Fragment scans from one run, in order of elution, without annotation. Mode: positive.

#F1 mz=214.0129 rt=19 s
<pre>
214.0146/100
126.0224/17
90.0572/12
136.0504/11
167.1216/7
</pre>

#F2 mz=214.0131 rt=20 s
<pre>
214.0118/100
87.0481/7
142.0551/6
167.0887/5
138.0666/5
130.0505/4
182.0938/4
90.0567/4
195.1329/4
127.0839/3
128.0730/3
153.0388/3
197.0927/3
153.8197/3
188.1048/3
</pre>

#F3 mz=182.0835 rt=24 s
<pre>
165.0553/100
136.0771/100
182.0834/98
147.0461/15
119.0502/14
166.0600/12
137.0811/8
123.0398/7
97.9714/6
159.9700/6
147.0732/4
84.9408/3
124.9997/3
157.9783/3
113.9684/3
118.0677/3
108.9934/3
138.9136/3
109.0306/3
94.0684/2
91.0403/2
121.0558/2
95.0595/2
165.1022/2
76.0170/2
109.0776/2
154.0853/2
124.0472/2
131.9773/2
125.0544/2
164.8308/2
124.0824/1
139.0969/1
141.9581/1
136.1488/1
148.0372/1
</pre>

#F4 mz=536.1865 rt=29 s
<pre>
268.1064/100
136.0632/57
137.0474/55
269.0917/14
138.0498/3
270.1040/2
268.0398/2
119.0394/1
</pre>

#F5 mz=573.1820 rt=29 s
<pre>
137.0473/100
268.1059/86
136.0634/41
269.0916/38
138.0491/7
307.0451/4
270.0888/3
269.0588/2
327.0771/2
92.9092/2
499.9685/2
324.8466/2
134.0535/1
337.0974/1
148.0558/1
267.1745/1
382.0548/1
226.0774/1
556.2564/1
239.0191/1
315.0963/1
363.0404/1
408.0616/1
120.0663/1
</pre>

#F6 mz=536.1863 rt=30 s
<pre>
268.1071/100
137.0475/69
136.0634/58
269.1030/18
270.0967/2
138.0496/2
268.0292/1
</pre>

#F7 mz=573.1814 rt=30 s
<pre>
137.0473/100
268.1068/75
136.0636/61
269.0914/40
138.0497/6
270.1038/5
307.0465/4
119.0330/3
174.0397/2
148.0632/2
271.0996/2
305.0988/1
133.0523/1
154.9451/1
331.0099/1
303.3298/1
267.7948/1
428.0786/1
437.2044/1
268.0215/1
249.0467/1
</pre>

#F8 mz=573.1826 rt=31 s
<pre>
137.0474/100
268.1063/88
136.0633/53
269.0919/33
138.0481/6
270.0899/3
464.9295/1
307.0544/1
268.9875/1
295.1424/1
159.0374/1
</pre>

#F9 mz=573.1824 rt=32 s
<pre>
137.0473/100
268.1066/73
136.0634/43
269.0937/31
138.0500/7
270.0735/3
307.0443/2
360.0198/2
306.0919/2
119.0394/2
268.0486/2
456.9083/2
270.1096/2
428.0267/1
128.0253/1
266.0464/1
206.0303/1
294.9958/1
143.0141/1
571.1212/1
268.1917/1
302.0874/1
381.0676/1
453.0493/1
271.0983/1
301.1868/1
308.1418/1
327.2307/1
361.0594/1
488.0860/1
</pre>

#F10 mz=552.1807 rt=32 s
<pre>
152.0588/100
284.1006/70
268.1075/21
269.0903/12
137.0473/11
136.0600/10
285.1118/4
148.0606/3
361.0562/3
216.9767/3
526.9964/3
135.0308/3
153.0482/2
394.9452/2
318.1578/2
305.0954/2
365.0454/2
219.9720/2
133.9704/2
245.0574/2
430.0954/2
172.0785/2
223.0816/2
289.0820/2
315.9998/2
140.0161/2
231.0451/2
158.0831/2
119.0348/2
250.9838/2
390.0661/2
232.0535/1
233.0865/1
270.1010/1
347.0884/1
419.1132/1
</pre>

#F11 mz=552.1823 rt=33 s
<pre>
152.0589/100
284.0985/29
268.1062/15
136.0655/7
137.0466/7
285.1006/6
153.0590/5
269.1004/4
526.9946/3
311.0294/2
550.3019/2
136.0859/2
422.2007/2
135.0336/2
422.1033/1
209.0984/1
211.0171/1
356.0856/1
174.8979/1
423.0354/1
135.0163/1
153.0179/1
239.0891/1
476.9454/1
235.0173/1
329.0378/1
145.0604/1
</pre>

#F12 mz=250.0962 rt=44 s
<pre>
136.0642/100
250.0925/83
125.1100/19
164.0725/17
148.0275/17
120.0837/14
222.0555/13
136.0426/12
202.1339/12
228.9855/12
235.0974/11
186.9713/10
148.0678/9
231.0781/9
162.0377/8
176.1093/8
203.9913/6
162.0795/5
</pre>

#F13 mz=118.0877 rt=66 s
<pre>
118.0869/100
107.0003/10
</pre>

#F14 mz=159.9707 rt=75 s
<pre>
159.9686/100
141.9615/37
113.9641/31
112.0285/23
141.0219/23
97.9682/19
131.9739/17
158.0292/13
114.9764/11
117.9807/11
117.9554/10
142.9642/8
</pre>

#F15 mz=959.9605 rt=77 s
<pre>
959.9652/100
729.3577/19
778.7857/13
787.4103/12
572.8918/11
921.9869/11
337.0991/11
667.8661/11
546.0110/10
654.0030/10
702.8730/10
812.8464/10
921.7623/10
299.1426/10
466.9280/10
723.8157/10
792.4199/10
616.3175/9
930.5817/9
438.3482/8
442.7545/8
799.3780/8
810.3351/8
398.9736/8
408.8866/8
505.9669/8
515.9623/8
409.8452/8
567.9641/8
800.8948/8
914.6730/8
269.0920/7
798.6488/7
661.9109/6
727.9681/6
814.6858/6
</pre>

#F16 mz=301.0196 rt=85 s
<pre>
221.0607/100
186.0868/26
223.0565/19
301.0170/18
178.9982/15
192.0202/14
252.9255/14
298.9746/14
177.9937/12
231.1079/12
224.0657/11
263.0182/11
130.0859/11
211.9416/11
228.8683/11
232.9826/11
250.8866/11
174.0239/10
221.9896/10
136.0665/10
228.0526/10
143.0879/9
153.0936/9
197.9524/9
138.0022/9
158.9132/9
174.8774/8
177.0416/8
283.2631/8
281.1437/8
282.1005/8
246.9234/7
281.0443/5
</pre>

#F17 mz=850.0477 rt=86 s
<pre>
808.0099/100
850.0542/44
675.9949/17
708.3883/16
595.5960/13
453.5189/12
693.4012/11
808.4149/11
301.0328/10
314.9001/10
272.8816/10
553.3989/9
198.9870/9
245.9430/9
538.8905/9
746.8906/9
763.8063/9
175.9891/8
391.9244/8
753.9920/8
255.7699/8
383.8512/8
692.9927/8
526.8558/7
683.8445/7
225.9331/7
241.1175/7
324.9759/7
563.8497/7
655.9967/7
291.9322/7
299.9194/7
394.9341/7
586.9586/7
695.9806/7
808.9849/7
</pre>

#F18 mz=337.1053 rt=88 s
<pre>
337.1064/100
325.3568/14
156.9789/12
313.2120/10
325.0144/10
161.0145/10
182.0503/10
232.0339/10
307.9878/9
335.0495/8
283.0691/8
314.9803/8
158.0109/7
300.1097/7
260.0229/7
294.0043/7
318.0038/7
266.8665/6
209.0839/5
</pre>

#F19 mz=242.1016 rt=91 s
<pre>
242.1054/100
231.9457/10
240.1006/7
238.0450/7
138.0590/6
105.0148/6
193.9961/6
90.0567/6
218.0189/6
164.9848/5
141.0674/5
174.0133/5
135.0955/5
183.0135/4
235.9909/4
182.0432/4
200.8523/4
227.0778/4
</pre>

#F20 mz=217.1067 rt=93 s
<pre>
217.1048/100
148.0578/31
211.0172/23
193.0013/22
210.2051/21
198.1193/13
84.0445/11
102.0535/11
165.0090/10
172.1295/10
183.0186/10
86.0955/9
116.9724/9
131.0551/9
153.1413/9
199.0914/9
193.9881/8
119.0069/8
172.0938/7
170.0373/7
141.0650/6
194.9380/6
</pre>

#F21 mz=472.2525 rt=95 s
<pre>
472.2526/100
137.0446/19
470.1884/15
428.0377/13
242.1009/13
269.1174/12
419.2457/12
469.2119/12
468.7441/11
227.0604/11
337.1692/11
153.1033/10
309.0742/10
206.0939/10
231.2148/10
234.0627/10
310.0057/10
436.9415/10
227.1155/10
186.0844/9
216.0292/9
284.1422/9
300.0264/9
370.8806/9
130.0521/9
237.0127/9
308.0269/9
323.0753/9
416.2219/9
190.0780/9
299.1609/9
132.0822/8
152.0371/8
181.9515/8
268.1583/8
358.7938/8
</pre>

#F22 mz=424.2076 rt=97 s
<pre>
308.0935/100
179.0522/48
188.0710/40
205.1017/36
97.0664/33
162.0254/25
220.1175/24
309.0913/21
404.1460/20
76.0224/14
146.0666/11
233.0624/10
84.0445/10
184.0951/9
206.1039/8
78.0177/7
310.0924/7
130.0527/7
147.0780/7
275.1079/6
373.1840/6
186.0223/6
422.2302/5
422.0443/5
235.1057/5
231.0477/5
422.1672/5
278.1296/4
247.1099/4
257.0686/4
169.1382/4
221.1246/4
379.1754/4
84.0874/4
223.1124/4
408.0102/4
</pre>

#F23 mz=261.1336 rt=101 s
<pre>
261.1347/100
132.1039/13
86.0969/10
129.1059/7
235.0518/7
259.0254/7
156.0794/7
188.0929/7
104.0721/6
243.1327/6
121.0720/6
146.9985/6
244.1156/6
242.1048/6
120.0772/5
189.1308/5
154.0845/5
253.9108/5
122.0680/5
139.9279/5
216.1241/5
249.0655/5
162.0304/5
198.1194/5
241.1347/5
108.9807/4
151.0625/4
198.1011/4
142.0872/4
163.0886/4
252.7436/4
86.0044/4
115.0075/4
171.1172/4
201.1178/4
98.0566/4
</pre>

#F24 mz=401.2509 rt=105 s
<pre>
401.2504/100
136.0650/16
110.0719/15
211.1421/15
116.0715/14
86.0951/12
201.1296/10
183.1493/10
303.1537/9
186.1219/9
86.0626/9
271.1786/8
98.0624/8
398.7373/8
399.4822/8
104.0541/8
257.0092/8
185.0846/8
246.1534/8
156.1152/7
175.1185/7
285.1562/7
374.2035/7
88.0398/6
370.2495/6
229.1580/6
237.0944/6
258.1440/6
399.1957/6
399.2351/6
388.2495/6
130.0682/6
159.0768/6
240.0363/6
325.9014/6
141.0829/6
</pre>

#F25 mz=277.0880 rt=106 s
<pre>
277.0874/100
142.0325/39
170.0273/28
174.0591/20
245.0580/19
174.0731/16
116.0676/16
260.0703/16
244.2626/15
131.0187/14
258.0962/13
206.1520/12
143.0382/12
188.0702/11
259.0818/11
160.1020/10
225.1536/10
142.0073/9
99.0625/9
129.0903/9
177.0426/9
137.0475/9
170.0600/9
86.0172/9
114.0432/9
230.1569/9
88.0228/8
248.0644/8
115.0460/8
132.0088/8
82.0653/7
86.0965/7
116.0178/7
128.0735/7
130.0454/7
205.1002/7
</pre>

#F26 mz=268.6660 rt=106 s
<pre>
156.0774/100
253.1302/87
267.1378/52
120.0835/37
143.1198/34
110.0736/31
120.0513/31
171.1163/23
177.0098/22
185.1255/21
183.1568/17
235.1229/15
208.1074/15
222.0557/15
185.0293/14
267.0755/14
84.0798/13
136.0175/13
175.0601/13
195.0293/13
251.1384/13
117.0522/12
123.0782/12
181.0978/12
186.0309/12
254.1357/12
88.0386/12
184.9844/12
254.1202/12
172.1161/12
179.1572/12
146.9694/11
155.1575/11
205.0738/11
239.0434/11
133.0777/11
</pre>

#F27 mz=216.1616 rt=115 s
<pre>
216.1631/100
198.1529/34
173.0070/12
159.0972/11
98.0628/9
130.0577/9
211.0151/9
122.1022/8
147.0005/8
169.0862/7
112.0771/7
214.0472/7
130.1223/6
188.9787/5
</pre>

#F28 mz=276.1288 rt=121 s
<pre>
276.1289/100
198.0600/19
212.1167/17
219.2419/17
97.0117/16
154.1244/14
132.0131/14
139.0211/13
247.0056/13
113.0795/11
157.1233/11
195.0855/11
250.0610/10
112.0749/9
140.0750/9
199.0618/9
211.0300/9
97.0490/9
131.0907/9
160.9924/9
228.1329/9
243.0046/9
181.0526/8
190.0493/8
95.0798/8
127.0251/8
146.0704/8
273.1060/8
111.0216/8
231.1098/8
232.9998/8
267.0475/8
109.1001/7
182.1573/7
111.1157/7
119.0909/7
</pre>

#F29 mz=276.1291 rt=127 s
<pre>
276.1308/100
132.0130/14
172.1358/12
259.1069/12
123.0836/11
216.1067/7
96.0898/7
177.0323/7
111.0276/7
245.2985/7
103.0085/6
127.0589/6
133.0131/6
174.0932/6
183.0170/6
140.1084/6
240.0058/6
251.0312/6
116.0640/6
142.0928/6
259.0661/6
109.0590/5
196.1441/5
239.0648/5
255.0545/5
189.1182/5
227.1475/5
119.0749/5
168.0091/5
181.0735/4
200.1154/4
203.0490/4
213.0750/4
244.8871/4
86.0960/4
86.9889/4
</pre>

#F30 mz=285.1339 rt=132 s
<pre>
285.1341/100
156.0133/15
108.0426/3
212.0205/2
212.1325/2
261.0409/2
122.9165/2
114.0665/2
225.2202/2
238.9799/2
205.0165/1
214.1244/1
261.2036/1
181.1102/1
241.0945/1
268.1382/1
205.0499/1
209.1425/1
182.9730/1
232.1228/1
253.0249/1
151.0224/1
183.1216/1
265.1396/1
251.1761/1
156.0915/1
158.0025/1
244.9476/1
92.0524/1
188.0328/1
</pre>

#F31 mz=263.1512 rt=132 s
<pre>
113.0618/100
257.1197/13
165.0628/12
227.0954/12
255.1128/11
131.0727/11
147.0450/10
223.1102/9
174.9233/9
190.0673/9
114.0636/8
134.0399/8
189.1431/8
224.1307/8
238.9449/8
188.0835/8
135.0302/7
179.9977/7
218.1221/7
237.0415/6
158.0719/6
216.0152/5
130.9980/4
</pre>

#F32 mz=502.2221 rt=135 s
<pre>
308.0939/100
484.2174/30
179.0499/23
309.0938/18
76.0214/13
116.0165/11
233.0637/10
162.0185/7
130.0531/6
109.1040/6
500.2220/6
117.0724/6
159.1198/6
311.0874/5
485.2222/5
499.2569/5
474.6573/5
121.0660/5
89.0621/5
179.0179/4
415.2040/4
205.0615/4
275.7233/4
461.7117/4
177.1300/4
407.1910/4
476.9421/4
221.1276/4
428.1846/4
486.2058/4
131.0901/4
180.0613/4
236.1123/4
254.0609/4
136.0823/4
499.5727/4
</pre>

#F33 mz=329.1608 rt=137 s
<pre>
329.1648/100
309.7971/38
149.0578/30
166.0956/26
133.0295/23
123.0621/22
327.0921/20
186.0481/19
255.0295/19
320.6756/19
86.0963/19
166.1294/19
304.0232/18
123.1231/17
239.0747/17
147.1203/16
134.9995/16
166.0308/16
185.0957/16
253.0509/16
257.1896/16
310.2266/16
186.1326/15
280.1026/14
284.1396/14
300.0972/14
127.1110/14
207.1520/14
119.0868/13
280.2426/13
295.0733/13
299.0164/13
327.1300/13
282.1544/12
189.0035/11
213.0558/11
</pre>

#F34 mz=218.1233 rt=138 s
<pre>
218.1234/100
152.9074/15
161.1079/14
201.0900/13
171.0406/12
131.0036/12
172.1143/11
194.0783/11
127.0095/11
172.1330/10
171.0223/9
86.9906/9
132.0832/9
190.0459/9
202.1037/9
142.0904/9
196.9576/7
</pre>

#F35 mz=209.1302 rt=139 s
<pre>
209.1308/100
149.1074/77
177.1059/51
138.0686/12
150.1139/10
84.9613/8
168.0148/8
203.0000/8
136.1039/7
149.0664/7
163.1152/7
193.1268/6
178.1023/6
101.0587/6
128.9504/5
116.0219/5
147.1174/4
122.0890/4
177.1595/3
</pre>

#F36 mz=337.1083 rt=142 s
<pre>
337.1065/100
149.0155/15
227.0623/14
277.1466/14
154.9856/14
179.0338/13
335.0570/13
240.0637/12
152.1032/11
226.0970/11
335.2328/11
173.1345/11
84.0428/10
119.0894/10
161.0241/10
254.9419/10
108.0484/10
145.9977/10
227.0297/10
295.0293/10
318.2331/10
132.0137/9
277.0775/9
293.2204/9
247.0966/8
164.0874/8
182.0239/8
232.1642/8
335.1490/8
128.9894/8
133.1021/8
271.7339/8
311.8703/8
335.1963/8
274.0950/6
300.2388/6
</pre>

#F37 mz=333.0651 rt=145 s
<pre>
333.0625/100
331.2143/11
149.0579/9
214.0645/6
315.1264/5
194.0984/5
254.1209/5
331.1573/5
284.9522/5
107.0474/5
182.0561/5
185.0383/5
247.9729/5
81.0454/4
149.0955/4
150.0593/4
285.1371/4
301.1020/4
193.1945/4
177.1267/4
193.1173/4
255.1129/4
294.1300/4
317.1925/4
85.0281/4
131.0265/4
165.0502/4
216.0519/4
309.6844/4
313.2300/4
205.0511/3
173.0609/3
209.0248/3
256.1396/3
192.0672/3
253.2051/3
</pre>

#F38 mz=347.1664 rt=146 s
<pre>
347.1633/100
244.1378/41
212.1131/22
186.1555/9
345.2483/8
182.1542/7
330.1323/6
144.0261/6
119.0907/6
143.0840/5
228.0513/5
154.1202/5
287.1720/5
146.0221/5
169.0840/5
109.0999/4
111.1137/4
132.9846/4
177.0319/4
76.0213/4
157.1070/4
331.1924/4
332.2335/4
345.2000/4
178.1250/4
259.0805/4
300.1679/4
76.0394/4
86.0072/4
179.0515/4
191.1060/4
241.1095/4
301.9892/4
306.1341/4
87.0261/3
212.0613/3
</pre>

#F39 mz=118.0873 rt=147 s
<pre>
118.0880/100
117.0919/20
117.9574/10
118.1267/6
</pre>

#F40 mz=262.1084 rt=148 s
<pre>
262.1099/100
209.0513/43
192.9953/37
220.0229/30
136.0624/28
237.9425/28
163.0533/24
239.0768/24
141.0777/21
174.9895/21
210.0914/20
227.1298/20
196.0361/19
144.0307/18
192.9690/18
114.1201/18
238.9522/18
237.0245/17
127.0374/16
223.0511/15
243.1875/15
204.9902/13
174.0096/13
233.0583/13
225.1403/9
</pre>

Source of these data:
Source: Mus musculus
Mass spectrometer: maXis
Study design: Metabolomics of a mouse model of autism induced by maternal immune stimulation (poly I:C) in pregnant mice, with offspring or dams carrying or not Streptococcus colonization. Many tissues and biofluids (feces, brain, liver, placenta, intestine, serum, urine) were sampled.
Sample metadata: treatment: poly I:C, Streptococcus; material: brain
Study: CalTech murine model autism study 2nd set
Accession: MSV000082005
